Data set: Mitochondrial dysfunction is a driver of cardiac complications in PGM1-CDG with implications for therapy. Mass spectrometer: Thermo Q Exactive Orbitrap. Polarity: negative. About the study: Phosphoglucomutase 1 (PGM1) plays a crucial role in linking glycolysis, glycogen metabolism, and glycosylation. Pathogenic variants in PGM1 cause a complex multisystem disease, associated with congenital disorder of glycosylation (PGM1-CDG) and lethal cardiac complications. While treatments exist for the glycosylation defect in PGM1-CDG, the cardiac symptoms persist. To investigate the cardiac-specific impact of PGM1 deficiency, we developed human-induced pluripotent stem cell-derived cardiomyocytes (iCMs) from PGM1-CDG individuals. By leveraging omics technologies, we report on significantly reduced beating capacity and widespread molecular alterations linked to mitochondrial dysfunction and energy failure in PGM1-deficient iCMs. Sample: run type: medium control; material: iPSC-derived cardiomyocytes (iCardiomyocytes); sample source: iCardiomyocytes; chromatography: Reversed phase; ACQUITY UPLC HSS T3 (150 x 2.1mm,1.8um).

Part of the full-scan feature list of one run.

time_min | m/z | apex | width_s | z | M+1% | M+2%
0.77 | 157.016 | 1.7e6 | 6 | - | - | -
0.77 | 86.025 | 9.9e5 | 10 | - | - | -
0.78 | 73.030 | 3.7e6 | 6 | - | - | -
0.78 | 158.008 | 1.0e6 | 6 | - | - | -
0.78 | 88.049 | 4.3e5 | 15 | - | - | -
0.79 | 100.934 | 6.8e6 | 2 | - | - | -
0.79 | 233.867 | 5.8e6 | 4 | - | - | -
0.79 | 232.869 | 3.6e6 | 4 | - | - | -
0.79 | 132.924 | 3.4e6 | 3 | - | - | -
0.79 | 99.926 | 3.1e6 | 4 | - | - | -
0.79 | 114.934 | 2.4e6 | 6 | - | - | -
0.79 | 101.061 | 2.1e6 | 6 | 1 | 5 | -
0.79 | 113.926 | 1.5e6 | 3 | - | - | -
0.79 | 131.944 | 1.5e6 | 3 | - | - | -
0.79 | 307.904 | 1.4e6 | 2 | - | - | -
0.79 | 234.865 | 1.4e6 | 4 | - | - | -
0.79 | 118.927 | 1.3e6 | 6 | - | - | -
0.79 | 200.859 | 9.6e5 | 2 | - | - | -
0.79 | 230.869 | 8.2e5 | 2 | - | - | -
0.79 | 133.924 | 4.0e5 | 3 | - | - | -
0.80 | 158.939 | 1.2e7 | 4 | 1 | 2 | 3
0.80 | 216.854 | 1.4e6 | 5 | - | - | -
0.80 | 156.945 | 7.3e5 | 10 | - | - | -
0.80 | 217.854 | 4.5e5 | 3 | - | - | -
0.82 | 174.934 | 1.2e6 | 11 | - | - | -
0.84 | 87.045 | 8.5e6 | 23 | - | - | -
0.86 | 72.009 | 6.8e5 | 24 | - | - | -
0.91 | 141.017 | 1.2e7 | 10 | - | - | -
0.91 | 155.002 | 1.5e6 | 10 | - | - | -
0.92 | 201.026 | 1.5e6 | 5 | 1 | 6 | 15
0.94 | 127.001 | 3.2e6 | 2 | - | - | -
0.95 | 317.976 | 1.1e7 | 4 | 1 | 7 | -
0.95 | 318.973 | 2.0e6 | 4 | - | - | -
0.95 | 385.963 | 1.1e6 | 2 | - | - | -
0.95 | 235.978 | 9.5e5 | 3 | - | - | -
0.95 | 314.978 | 5.5e5 | 3 | - | - | -
0.95 | 384.966 | 4.8e5 | 2 | - | - | -
0.96 | 399.979 | 6.8e6 | 4 | 1 | 9 | 2
0.96 | 291.007 | 4.4e6 | 2 | - | - | -
0.96 | 398.982 | 2.6e6 | 3 | - | - | -
